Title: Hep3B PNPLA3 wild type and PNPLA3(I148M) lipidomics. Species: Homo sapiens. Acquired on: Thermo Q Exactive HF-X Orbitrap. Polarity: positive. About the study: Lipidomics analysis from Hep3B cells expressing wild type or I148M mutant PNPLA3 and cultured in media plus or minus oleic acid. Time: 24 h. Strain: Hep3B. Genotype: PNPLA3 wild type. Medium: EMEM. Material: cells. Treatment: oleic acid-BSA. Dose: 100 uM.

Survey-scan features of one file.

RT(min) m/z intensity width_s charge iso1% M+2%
16.04 809.6500 1.1e7 15 1 50 17
16.13 656.5947 9.8e6 5 1 58 15
16.13 634.6127 9.2e6 5 1 48 11
16.16 824.6152 1.9e7 6 1 57 20
16.43 641.5902 9.8e6 5 1 23 -
16.45 1136.8021 3.6e7 5 1 67 25
16.46 367.3202 2.4e7 5 1 24 3
16.46 631.5653 1.9e7 5 1 42 11
16.48 666.6025 8.7e7 5 1 46 12
16.48 671.5578 3.2e7 6 1 46 12
16.48 339.2890 1.9e7 5 1 21 3
16.48 827.6995 1.2e7 13 1 54 -
16.48 687.5318 1.2e7 6 1 45 14
16.48 1320.1264 1.2e7 5 1 92 41
16.56 640.5871 2.1e7 5 - - -
16.56 645.5424 1.5e7 5 1 45 11
16.70 648.6285 1.4e8 5 1 47 11
16.70 630.6180 1.1e8 5 1 45 -
16.70 670.6103 4.7e7 6 1 48 12
16.70 632.6322 3.4e7 5 1 43 10
16.70 692.6658 1.4e7 6 1 44 11
16.70 1318.2320 9.5e6 5 1 92 41
16.71 801.6841 4.5e7 17 1 51 14
16.75 967.8794 1.4e7 7 1 68 27
16.84 606.6180 1.8e7 5 1 45 9
16.88 622.6130 1.9e7 6 1 46 11
16.88 604.6025 1.7e7 6 1 45 -
16.88 644.5951 1.5e7 6 1 43 9
16.95 828.6473 2.0e7 6 1 53 17
17.06 812.6970 1.3e7 6 - - -
17.11 648.6286 2.8e7 6 1 47 15
17.11 630.6181 2.2e7 6 1 48 12
17.11 670.6103 1.9e7 6 1 50 13
17.11 841.7158 8.2e6 17 1 59 17
17.14 802.6316 9.8e6 7 1 51 15
17.26 844.6782 8.7e6 21 1 52 -
17.29 852.6463 9.3e6 6 1 59 20
17.31 870.6938 1.2e7 17 1 58 17
17.34 967.8793 2.9e7 7 1 72 26
17.34 837.6812 8.9e6 15 1 55 15
17.35 815.6995 1.4e8 16 1 55 15
17.41 636.6283 1.2e7 6 1 48 10
17.41 618.6177 9.9e6 6 1 45 -
17.41 658.6110 8.7e6 6 1 46 11
17.49 1266.1302 1.2e7 5 1 88 40
17.58 634.6493 2.6e7 5 1 47 10
17.72 608.6338 1.1e7 6 1 47 10
17.89 650.6443 6.0e7 6 1 47 12
17.89 632.6338 4.8e7 6 1 46 -
17.89 672.6263 2.6e7 6 1 48 11
17.89 634.6487 2.3e7 6 1 44 11
18.07 830.6628 1.2e7 8 1 52 17
18.18 812.6544 1.9e7 5 1 58 16
18.18 795.6278 9.0e6 5 1 60 20
18.20 890.7797 1.5e7 5 1 74 -
18.21 864.7641 1.0e7 5 1 55 -
18.30 1414.9737 8.4e6 9 1 89 43
18.38 738.6599 8.8e6 8 1 50 14
18.40 1440.9891 1.2e7 11 1 89 43
18.41 764.6755 1.1e7 16 1 54 16
18.50 882.7325 3.5e7 5 1 64 22
18.51 1467.0046 9.2e6 7 1 85 -
18.51 840.7069 9.1e6 8 1 61 22
18.58 892.7944 1.6e7 9 1 64 21
18.58 918.8108 1.5e7 7 1 78 32
18.59 636.6648 1.4e7 5 1 54 11
18.65 916.7384 9.2e6 5 1 69 -
18.68 890.7797 1.3e7 7 1 71 -
18.69 942.7545 1.5e7 6 1 72 26
18.69 864.7643 8.2e6 6 1 58 -
18.72 1416.9894 2.4e7 10 1 87 39
18.72 790.6913 1.3e7 22 1 62 -
18.74 840.7069 1.7e7 5 1 60 -
18.77 866.7227 3.4e7 8 1 69 -
18.78 383.3303 1.5e7 5 1 27 4
18.80 1443.0047 3.5e7 10 1 91 44
18.84 892.7383 4.8e7 10 1 65 -
18.87 968.7695 2.3e7 5 1 72 27
18.89 942.7539 1.2e7 5 1 67 -
18.90 1469.0204 2.3e7 10 1 95 45
18.92 918.7540 2.3e7 9 1 73 -
18.97 816.7068 3.9e7 7 1 56 -
18.99 842.7226 6.0e7 8 1 64 -
18.99 847.6773 8.6e6 7 1 59 23
19.05 771.6463 1.4e7 8 1 51 17
19.06 766.6912 1.6e8 7 1 52 14
19.06 797.6619 1.6e7 12 1 53 17
19.06 521.4560 1.0e7 9 1 34 -
19.08 944.7693 3.1e7 7 1 69 -
19.08 740.6755 2.9e7 5 1 56 15
19.09 792.7068 2.0e8 12 1 55 17
19.09 994.7848 3.6e7 5 1 75 28
19.09 918.8107 1.4e7 8 1 66 -
19.11 968.7695 2.0e7 5 1 68 -
19.12 1419.0048 2.0e7 12 1 86 37
19.14 804.7791 1.0e7 4 1 63 23
19.17 819.7255 9.6e7 12 1 30 -
19.17 823.6779 1.4e7 12 - - -
19.18 868.7381 1.1e8 7 1 60 -
19.18 1445.0204 4.5e7 11 1 90 42
19.21 894.7538 1.4e8 7 1 67 23
19.21 899.7090 9.1e6 6 1 65 25
19.24 818.7225 1.6e8 13 - - -
19.25 1471.0361 3.6e7 10 1 96 49
19.29 880.7168 9.8e7 5 1 64 19
19.29 863.6905 3.1e7 5 1 68 22
19.29 907.7257 9.8e6 5 1 73 20
19.30 970.7850 1.1e8 5 1 74 25
19.30 918.8111 2.8e7 5 1 66 22
19.30 856.7384 9.6e6 10 1 66 -
19.31 944.7695 4.6e7 6 1 69 -
19.31 892.7956 1.3e7 5 1 57 -
19.33 996.8005 3.8e7 6 1 76 30
19.34 849.6934 8.7e6 9 1 58 -
19.38 844.7380 1.4e8 19 1 61 -
19.38 806.7225 5.3e7 10 1 55 18
19.38 899.7094 1.5e7 7 1 62 -
19.39 894.7538 3.0e8 7 1 65 -
19.39 780.7069 3.6e7 6 1 55 17
19.40 868.7381 7.1e7 5 1 63 -
19.43 920.7694 6.1e8 6 1 66 24
19.43 925.7245 2.4e7 7 1 69 21
19.43 941.6987 1.0e7 7 1 74 24
19.46 832.7381 4.7e7 12 1 60 20
19.48 908.7694 1.8e7 15 1 67 -
19.48 1022.8155 1.1e7 5 1 77 27
19.49 946.7850 1.8e8 6 1 72 26
19.49 882.7538 1.5e7 7 1 66 -
19.49 996.8001 1.5e7 5 1 72 -
19.49 951.7403 9.2e6 6 1 70 24
19.52 972.8003 5.7e7 7 1 75 29
19.52 858.7537 2.6e7 10 1 62 -
19.52 1421.0198 1.0e7 9 1 95 43
19.54 1447.0360 2.9e7 10 1 94 41
19.57 891.6832 8.4e6 6 1 54 21
19.57 686.6268 8.3e6 258 - - -
19.58 870.7538 5.0e8 6 1 63 21
19.58 701.6185 4.3e7 246 - - -
19.58 875.7090 2.1e7 6 1 57 19
19.60 901.7242 1.6e7 6 1 71 20
19.60 681.6498 1.5e7 244 - - -
19.61 896.7692 5.3e8 6 1 65 23
19.61 1473.0515 2.8e7 8 1 84 46
19.66 1699.4744 8.8e6 5 1 102 -
19.67 934.7846 2.5e7 6 1 69 21
19.67 825.6933 1.9e7 8 1 58 16
19.68 820.7381 1.2e9 8 1 57 18
19.68 794.7226 7.1e8 6 1 57 17
19.68 549.4873 4.8e7 9 1 39 8
19.68 521.4559 4.8e7 7 1 37 -
19.68 1597.4279 4.0e7 6 1 113 56
19.68 908.7694 2.5e7 6 1 63 -
19.68 495.4402 2.3e7 6 1 39 -
19.68 799.6778 9.7e6 7 1 76 23
19.70 575.5027 5.3e7 9 1 36 -
19.70 1623.4433 4.3e7 6 1 114 64
19.70 1571.4120 2.0e7 4 1 101 48
19.70 577.5183 1.5e7 6 1 47 -
19.70 523.4725 1.5e7 5 1 32 -
19.71 768.7068 1.0e8 5 1 50 14
19.71 1649.4585 3.5e7 7 1 109 63
19.73 998.8159 1.8e7 10 1 70 29
19.74 846.7538 1.0e9 11 1 59 18
19.74 547.4715 2.9e7 11 1 38 -
19.74 1675.4746 2.0e7 10 1 122 76
19.77 922.7850 5.6e8 5 1 66 23
19.77 1701.4884 1.7e7 6 1 100 60
19.77 1751.5063 1.2e7 5 1 108 76
19.77 601.5183 1.2e7 9 - - -
19.77 1725.4905 9.8e6 6 1 116 -
19.77 927.7408 9.0e6 5 1 79 -
19.79 896.7692 3.4e8 5 1 64 -
19.80 872.7694 5.5e8 11 1 63 22
19.82 870.7536 3.9e7 6 1 62 -
19.82 851.7090 1.5e7 14 1 65 -
19.82 573.4871 1.2e7 10 1 35 -
19.83 1024.8315 2.8e7 5 1 79 27
19.85 998.8160 1.8e7 5 1 80 -
19.88 910.7849 6.1e7 7 1 71 22
19.88 884.7693 5.9e7 5 1 65 22
19.88 685.6235 1.7e7 259 - - -
19.88 877.7247 1.5e7 10 1 73 -
19.88 914.7777 1.1e7 5 1 72 -
19.88 782.7220 9.0e6 5 - - -
19.89 903.7406 8.3e6 6 1 75 -
19.91 1475.0674 1.5e7 14 1 94 49
19.92 975.8177 3.5e7 16 - - -
19.92 936.8006 3.2e7 7 1 69 25
19.92 972.8005 2.7e7 5 1 73 -
19.94 953.7562 2.0e7 6 1 59 -
19.95 948.8008 1.4e9 5 1 68 24
19.95 1879.5697 1.4e7 5 1 141 100
19.95 1765.5213 1.1e7 5 1 123 77
19.97 1853.5530 1.3e7 5 1 119 90
19.97 649.5182 1.0e7 5 1 57 -
19.97 1739.5060 8.8e6 5 1 109 80
19.98 922.7852 7.5e8 6 1 68 -
19.98 860.7695 2.3e8 11 1 61 20
19.98 834.7538 2.2e8 9 1 61 18
19.98 808.7381 1.2e8 6 1 55 17
